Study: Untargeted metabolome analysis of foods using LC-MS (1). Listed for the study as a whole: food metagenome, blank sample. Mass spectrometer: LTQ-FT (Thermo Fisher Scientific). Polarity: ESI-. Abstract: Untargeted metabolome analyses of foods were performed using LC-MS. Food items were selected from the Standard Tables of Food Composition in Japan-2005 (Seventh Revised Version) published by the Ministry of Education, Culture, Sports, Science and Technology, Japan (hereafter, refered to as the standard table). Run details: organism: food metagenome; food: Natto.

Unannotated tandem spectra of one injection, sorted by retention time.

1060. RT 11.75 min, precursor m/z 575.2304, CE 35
strong (>30%): 556.369
medium (5-30%): 557.395
weak (<5%): 335.253 353.126 470.217 530.297 531.331 538.356

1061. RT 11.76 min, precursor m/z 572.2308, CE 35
strong (>30%): 553.504 554.430
medium (5-30%): 256.098 328.372 456.326 482.580 510.426 519.727 528.414 534.753 536.409 537.578 542.452 555.497

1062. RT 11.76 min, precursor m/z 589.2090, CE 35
strong (>30%): 570.334 571.404
medium (5-30%): 416.218 429.415 459.351 545.311 553.362 554.191
weak (<5%): 460.237 461.281 473.238 526.457 547.484 559.442

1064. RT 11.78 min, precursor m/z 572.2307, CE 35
strong (>30%): 528.364 536.308 553.371 554.399
medium (5-30%): 256.242 443.248 456.384 509.263 510.306 527.462 530.388 541.412 542.433 555.399

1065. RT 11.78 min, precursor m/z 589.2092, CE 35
strong (>30%): 570.312 571.386
medium (5-30%): 459.291 526.400 544.501 552.367 553.356 558.414 572.385
weak (<5%): 299.348 416.275 460.461 545.437 547.380

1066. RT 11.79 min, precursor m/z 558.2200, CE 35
strong (>30%): 539.356 540.379
medium (5-30%): 394.332 412.265 429.518 442.185 495.518 513.395
weak (<5%): 266.130 284.285 496.436 514.416 522.278 527.441

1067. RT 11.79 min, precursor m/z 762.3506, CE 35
strong (>30%): 258.284 341.087 383.161 442.906 503.157
medium (5-30%): 412.840 485.063 743.349 744.314
weak (<5%): 323.145 420.499 472.940 527.356 718.265

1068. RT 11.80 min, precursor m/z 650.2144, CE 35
strong (>30%): 340.809 342.075 383.094 503.593 504.296 633.392
medium (5-30%): 343.148 384.147 413.747 442.945 444.088 488.367 521.832 606.960

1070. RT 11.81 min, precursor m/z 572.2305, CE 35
strong (>30%): 536.427 553.305 554.464
medium (5-30%): 383.282 395.420 442.359 443.264 451.328 456.241 509.421 527.315 528.439 542.375 562.627

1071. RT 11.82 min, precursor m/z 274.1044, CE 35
strong (>30%): 256.071
medium (5-30%): 128.038 145.017
weak (<5%): 127.094 146.053 159.068 181.090 199.181 238.145

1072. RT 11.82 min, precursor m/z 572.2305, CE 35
strong (>30%): 216.171 554.379 555.307
medium (5-30%): 217.149 256.249 258.112 298.083 409.006 443.283 444.265 528.337 529.337 543.357 556.225

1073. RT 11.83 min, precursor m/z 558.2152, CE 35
strong (>30%): 539.434 540.425
medium (5-30%): 216.128 412.276 429.446 496.423 513.159 514.359 522.493
weak (<5%): 266.279 295.121 442.401 521.290 523.580

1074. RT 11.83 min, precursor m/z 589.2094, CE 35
strong (>30%): 571.438
medium (5-30%): 246.030 247.058 553.212 570.447
weak (<5%): 232.110 460.399 541.406 545.386 559.245

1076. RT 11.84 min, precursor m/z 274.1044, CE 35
strong (>30%): 256.105
medium (5-30%): 127.962 144.987 238.086
weak (<5%): 126.942 146.017 159.090 181.084 199.067 230.206

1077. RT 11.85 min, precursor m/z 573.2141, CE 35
strong (>30%): 554.394 555.318
medium (5-30%): 256.204 357.142 372.297 443.484 457.259 485.195 498.126 528.428 537.296 538.352 542.392 543.336

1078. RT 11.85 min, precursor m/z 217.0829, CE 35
strong (>30%): 199.027
medium (5-30%): 87.994 127.982 173.006

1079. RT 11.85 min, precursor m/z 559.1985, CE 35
strong (>30%): 540.330
medium (5-30%): 412.295 429.328 522.454 541.347
weak (<5%): 284.216 394.232 413.283 430.344 496.492 514.518 523.391

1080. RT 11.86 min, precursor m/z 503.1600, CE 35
strong (>30%): 323.167 341.065 484.452 485.235
medium (5-30%): 161.034 179.043 383.267 412.934 416.284 441.326 443.039 458.328 467.169 473.558

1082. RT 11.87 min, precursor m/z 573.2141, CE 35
strong (>30%): 426.251 444.317 554.459 555.279 556.340
medium (5-30%): 327.138 408.389 427.321 485.257 498.327 528.419 537.080 542.815 543.453

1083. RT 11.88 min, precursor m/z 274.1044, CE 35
strong (>30%): 256.171
medium (5-30%): 127.957 144.978 238.134
weak (<5%): 126.989 146.070 159.030 181.074 199.052 230.104

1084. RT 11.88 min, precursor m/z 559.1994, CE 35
strong (>30%): 540.387 541.357
medium (5-30%): 216.215 412.265 413.355 429.258 430.421 496.401 515.459 522.391
weak (<5%): 394.261 523.340 524.441 528.464

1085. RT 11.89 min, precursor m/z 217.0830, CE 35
strong (>30%): 199.017
medium (5-30%): 88.024 127.949 173.116

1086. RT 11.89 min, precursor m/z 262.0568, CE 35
strong (>30%): 141.923 244.090
medium (5-30%): 138.065 158.006 172.049 199.997 202.090 218.106
weak (<5%): 96.021 140.085 182.044 232.162 243.143

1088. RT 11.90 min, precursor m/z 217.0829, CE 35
strong (>30%): 199.034
medium (5-30%): 87.890 127.940 173.002

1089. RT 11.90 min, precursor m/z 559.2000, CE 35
strong (>30%): 540.397
medium (5-30%): 216.172 412.274 429.204 522.333 541.405
weak (<5%): 238.143 295.122 413.264 430.429 496.278 514.390 515.340 523.377

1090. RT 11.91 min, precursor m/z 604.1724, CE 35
strong (>30%): 585.300
medium (5-30%): 384.311 474.339 475.493 516.489 541.938 559.320 567.392 573.340 574.383 586.415
weak (<5%): 256.110 555.380 560.178

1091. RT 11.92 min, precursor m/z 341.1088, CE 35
strong (>30%): 178.926 323.112
medium (5-30%): 100.980 112.996 118.958 130.924 142.946 160.999 305.094
weak (<5%): 149.013 221.047 242.214 245.075 324.217

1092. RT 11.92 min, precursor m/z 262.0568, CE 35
strong (>30%): 141.932
medium (5-30%): 137.962 158.058 172.035 202.094 244.024
weak (<5%): 95.998 139.959 181.994 199.955 218.054 232.020 243.092

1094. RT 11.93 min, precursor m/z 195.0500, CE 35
strong (>30%): 128.934 158.905
medium (5-30%): 98.874 110.848 176.997
weak (<5%): 84.958 86.951 141.045

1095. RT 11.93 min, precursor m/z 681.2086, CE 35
strong (>30%): 574.956 634.976 637.365 651.330 663.330
medium (5-30%): 311.008 416.398 473.009 491.329 509.294 534.339 564.675 594.630 662.365

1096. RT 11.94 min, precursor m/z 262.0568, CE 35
strong (>30%): 141.906
medium (5-30%): 138.058 158.024 171.937 202.099 244.075
weak (<5%): 95.953 140.042 182.084 199.988 218.019

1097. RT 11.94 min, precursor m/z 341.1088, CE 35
strong (>30%): 178.948 323.161
medium (5-30%): 100.890 112.945 118.873 130.874 142.947 149.125 160.942 305.145
weak (<5%): 221.066 238.195 324.184

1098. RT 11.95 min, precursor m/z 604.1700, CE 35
strong (>30%): 474.413 559.440 585.273 586.413
medium (5-30%): 383.141 384.172 400.250 457.460 475.393 516.284 560.451 567.320 573.258 574.231

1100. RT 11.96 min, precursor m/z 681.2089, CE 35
strong (>30%): 575.117 634.907 637.312 651.289 663.334
medium (5-30%): 447.233 472.352 519.170 571.444 576.249 594.556 619.370 636.553 662.194

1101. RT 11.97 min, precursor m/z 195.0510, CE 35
strong (>30%): 128.967 158.996
medium (5-30%): 98.860 110.994 140.974 176.984
weak (<5%): 84.990 86.991

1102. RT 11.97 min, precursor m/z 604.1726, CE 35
strong (>30%): 475.342 585.338 586.352
medium (5-30%): 344.227 383.221 384.163 457.305 474.334 476.256 488.293 541.452 559.606 567.240 573.326

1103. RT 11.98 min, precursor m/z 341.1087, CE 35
strong (>30%): 179.001 323.213
medium (5-30%): 112.960 118.969 130.999 143.021 161.016 305.199
weak (<5%): 100.870 148.978 221.008 280.836 293.235 297.355

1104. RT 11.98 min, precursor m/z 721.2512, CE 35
strong (>30%): 702.500 703.378
medium (5-30%): 505.276 655.072 667.430 673.401 685.301 691.448
weak (<5%): 325.183 329.146 487.344 488.415 573.205 684.318

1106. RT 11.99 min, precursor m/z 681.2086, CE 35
strong (>30%): 637.366 650.933 651.677 663.486
medium (5-30%): 378.144 453.272 518.414 519.175 575.130 576.494 594.207 635.243 636.326 664.250

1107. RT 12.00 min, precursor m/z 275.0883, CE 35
strong (>30%): 127.943 257.168
medium (5-30%): 146.090 239.084
weak (<5%): 145.191

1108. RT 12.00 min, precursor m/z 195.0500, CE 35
strong (>30%): 128.920 158.947
medium (5-30%): 74.877 98.933 110.921 141.023 177.058
weak (<5%): 84.899 86.977

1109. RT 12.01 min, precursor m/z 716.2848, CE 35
strong (>30%): 698.332
medium (5-30%): 569.349 680.308
weak (<5%): 458.255 512.447 551.352 570.447 587.337

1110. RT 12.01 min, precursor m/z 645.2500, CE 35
strong (>30%): 627.280
medium (5-30%): 370.185
weak (<5%): 498.392 499.371 609.286

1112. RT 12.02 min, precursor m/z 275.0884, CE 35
strong (>30%): 127.938 257.019
medium (5-30%): 146.006 239.127

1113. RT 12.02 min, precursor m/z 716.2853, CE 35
strong (>30%): 698.331
medium (5-30%): 569.303 680.339
weak (<5%): 423.221 458.277 512.375 551.315 552.311 570.292

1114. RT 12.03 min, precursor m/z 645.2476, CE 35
strong (>30%): 627.309
medium (5-30%): 370.365 609.388 626.634
weak (<5%): 481.328 482.242 499.267 515.410 516.439

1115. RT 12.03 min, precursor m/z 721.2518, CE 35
strong (>30%): 217.145 702.342 703.392
medium (5-30%): 503.170 574.501 673.415 684.433 685.257 691.285
weak (<5%): 379.280 477.279 633.746 637.283 655.288

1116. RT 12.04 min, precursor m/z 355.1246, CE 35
strong (>30%): 161.022 167.100 178.982 193.098
medium (5-30%): 112.973 143.033 180.121 205.114 238.259 252.250 267.291 282.237 325.350 337.166

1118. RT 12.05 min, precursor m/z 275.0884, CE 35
strong (>30%): 127.948 257.110
medium (5-30%): 146.092 239.114
weak (<5%): 213.162

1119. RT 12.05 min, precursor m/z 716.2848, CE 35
strong (>30%): 698.343
medium (5-30%): 569.309 680.339
weak (<5%): 458.312 512.189 551.323 552.402 570.411 587.301

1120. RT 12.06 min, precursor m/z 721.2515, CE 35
strong (>30%): 217.095 702.310 703.410
medium (5-30%): 340.954 383.364 455.110 475.481 503.236 556.278 573.422 673.428 684.739 685.381 691.270

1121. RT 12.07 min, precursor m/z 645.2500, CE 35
strong (>30%): 627.259
medium (5-30%): 370.274
weak (<5%): 499.262 515.323 516.321 609.281

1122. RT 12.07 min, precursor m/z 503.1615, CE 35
strong (>30%): 441.271 459.285 485.265
medium (5-30%): 341.115 356.245 374.316 383.314 416.311 428.227 443.206 473.336 484.541
weak (<5%): 398.251 467.454

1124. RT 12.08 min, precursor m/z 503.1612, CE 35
strong (>30%): 441.235 459.305 485.295
medium (5-30%): 341.140 374.073 428.352 473.224 484.541
weak (<5%): 356.373 366.206 383.260 384.264 467.446 486.385

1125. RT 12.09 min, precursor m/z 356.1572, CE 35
strong (>30%): 242.093 338.216 339.297
medium (5-30%): 145.071 210.103 224.121
weak (<5%): 128.045 178.977 193.085 198.112 206.102 278.199 321.177 337.082

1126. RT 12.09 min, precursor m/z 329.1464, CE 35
strong (>30%): 126.915 145.045 299.160 311.146
medium (5-30%): 127.983 152.994 168.044 183.072 242.198 255.251 263.167 281.256 293.190
weak (<5%): 312.224

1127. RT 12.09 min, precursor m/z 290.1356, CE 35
strong (>30%): 246.102
medium (5-30%): 189.092 202.090 272.128

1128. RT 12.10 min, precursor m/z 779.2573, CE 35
strong (>30%): 760.283 761.473
medium (5-30%): 275.273 304.288 382.207 436.230 491.003 581.144 615.243 664.432 705.890 716.304 734.365 735.448

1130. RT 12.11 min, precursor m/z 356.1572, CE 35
strong (>30%): 242.114 338.179 339.211
medium (5-30%): 145.023 206.140 210.121 224.083 321.224
weak (<5%): 127.048 127.921 178.944 193.077 278.198 320.306

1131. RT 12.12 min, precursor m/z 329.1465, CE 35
strong (>30%): 127.000 144.966 299.160 311.156
medium (5-30%): 108.979 128.090 153.027 183.083 242.141 255.250 263.132 281.252 293.228
weak (<5%): 167.973

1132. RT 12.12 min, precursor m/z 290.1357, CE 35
strong (>30%): 246.071
medium (5-30%): 189.042 202.107 272.078
weak (<5%): 145.053

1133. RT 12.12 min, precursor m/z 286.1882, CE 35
strong (>30%): 244.181
medium (5-30%): 269.117
weak (<5%): 173.116 200.203 226.057

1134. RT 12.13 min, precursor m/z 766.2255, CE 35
strong (>30%): 262.118 747.516
medium (5-30%): 244.119 748.489
weak (<5%): 341.123 414.690 426.210 478.565 573.951 620.441 705.430 729.629 734.562 735.248

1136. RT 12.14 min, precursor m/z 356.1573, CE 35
strong (>30%): 242.049 338.175 339.219
medium (5-30%): 145.071 210.038 224.184 321.217
weak (<5%): 128.010 179.064 193.171 206.087 278.154 320.186

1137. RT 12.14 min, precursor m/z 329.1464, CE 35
strong (>30%): 126.972 144.973 299.139 311.150
medium (5-30%): 127.967 152.976 183.020 242.186 255.199 263.111 281.208
weak (<5%): 108.934 168.050 312.142

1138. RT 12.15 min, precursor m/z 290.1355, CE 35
strong (>30%): 246.192
medium (5-30%): 189.032 202.066
weak (<5%): 272.157

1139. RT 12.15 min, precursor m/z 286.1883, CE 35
strong (>30%): 244.181
medium (5-30%): 269.267
weak (<5%): 173.085 200.148 226.156

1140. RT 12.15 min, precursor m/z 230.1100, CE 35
strong (>30%): 212.099
weak (<5%): 113.918

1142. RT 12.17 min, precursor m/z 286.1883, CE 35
strong (>30%): 244.186
medium (5-30%): 269.171
weak (<5%): 173.080 200.155 226.226

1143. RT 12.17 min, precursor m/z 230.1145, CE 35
strong (>30%): 212.075
weak (<5%): 113.997

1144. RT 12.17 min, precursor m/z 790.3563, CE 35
strong (>30%): 286.244 771.356 772.361
medium (5-30%): 244.137 340.956 383.267 503.254 514.331 742.322 754.476 760.339
weak (<5%): 683.473 727.340 753.376

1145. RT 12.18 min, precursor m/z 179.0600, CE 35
strong (>30%): 160.974
medium (5-30%): 130.988
weak (<5%): 88.880 96.879

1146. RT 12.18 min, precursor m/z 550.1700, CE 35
strong (>30%): 505.288 506.420 531.400 532.411
medium (5-30%): 262.112 387.268 420.221 487.269 513.160 514.259 516.414 519.387 530.780 540.850

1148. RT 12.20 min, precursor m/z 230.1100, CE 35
strong (>30%): 212.071
weak (<5%): 113.919

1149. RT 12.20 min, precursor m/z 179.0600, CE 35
strong (>30%): 160.965
medium (5-30%): 131.013
weak (<5%): 84.965 88.941 97.000

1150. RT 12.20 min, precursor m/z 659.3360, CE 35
strong (>30%): 412.316 615.483 641.375
medium (5-30%): 266.130 284.172 394.289 530.412 597.485
weak (<5%): 209.137 283.197 430.218 512.520 513.466 623.464

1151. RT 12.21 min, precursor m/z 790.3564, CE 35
strong (>30%): 286.169 771.394 772.402
medium (5-30%): 244.269 383.215 514.352 742.335 754.393 760.302
weak (<5%): 341.064 457.317 502.262 503.208 683.276

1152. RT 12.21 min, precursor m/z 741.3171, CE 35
strong (>30%): 626.453 723.365
medium (5-30%): 369.330 609.448 724.319
weak (<5%): 466.401 481.291 484.379 608.329 612.377 705.442

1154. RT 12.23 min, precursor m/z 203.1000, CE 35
strong (>30%): 172.997
weak (<5%): 116.026 129.101 141.048 185.050

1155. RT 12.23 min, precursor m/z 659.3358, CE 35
strong (>30%): 412.283 615.461 641.389
medium (5-30%): 266.116 284.237 394.222 530.349 597.368
weak (<5%): 283.290 430.378 469.413 512.157 513.341 558.481

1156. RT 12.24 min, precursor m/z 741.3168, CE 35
strong (>30%): 626.378 723.343
medium (5-30%): 369.261 609.382 724.403
weak (<5%): 466.333 481.414 484.334 608.342 612.361 705.468

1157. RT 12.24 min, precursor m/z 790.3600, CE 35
strong (>30%): 286.228 771.375 772.364
medium (5-30%): 244.229 514.447 601.349 643.408 742.310 754.453 760.373
weak (<5%): 383.215 503.180 676.130 683.307

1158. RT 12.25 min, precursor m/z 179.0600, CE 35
strong (>30%): 161.059
medium (5-30%): 130.941
weak (<5%): 88.970 97.000

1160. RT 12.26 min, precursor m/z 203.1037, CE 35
strong (>30%): 173.014
weak (<5%): 116.012 129.095 141.029 184.966

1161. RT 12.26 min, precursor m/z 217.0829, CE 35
strong (>30%): 199.026
medium (5-30%): 87.975 128.017 173.163

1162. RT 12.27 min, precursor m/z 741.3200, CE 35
strong (>30%): 626.416 723.361
medium (5-30%): 369.266 609.353 724.390
weak (<5%): 466.233 481.290 484.352 608.422 612.462 705.359

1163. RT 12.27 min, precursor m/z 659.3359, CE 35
strong (>30%): 412.252 615.457 641.372
medium (5-30%): 266.048 283.274 284.226 394.294 512.312 530.371 597.426
weak (<5%): 301.372 430.257 513.344 558.279

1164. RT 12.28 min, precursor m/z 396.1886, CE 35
strong (>30%): 378.259
medium (5-30%): 154.075
weak (<5%): 247.117

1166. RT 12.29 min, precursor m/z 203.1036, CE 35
strong (>30%): 173.010
weak (<5%): 115.945 129.018 141.115

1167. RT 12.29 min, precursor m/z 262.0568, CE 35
strong (>30%): 141.974
medium (5-30%): 157.961 172.027 182.036 201.959 244.015
weak (<5%): 95.975 127.950 138.080 140.048 200.038 218.046 231.153

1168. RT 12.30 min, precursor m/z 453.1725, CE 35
strong (>30%): 153.118 183.981 252.306 273.120 324.165 362.961 409.336 425.266 434.399 435.337 443.809
medium (5-30%): 201.843 331.079 362.318
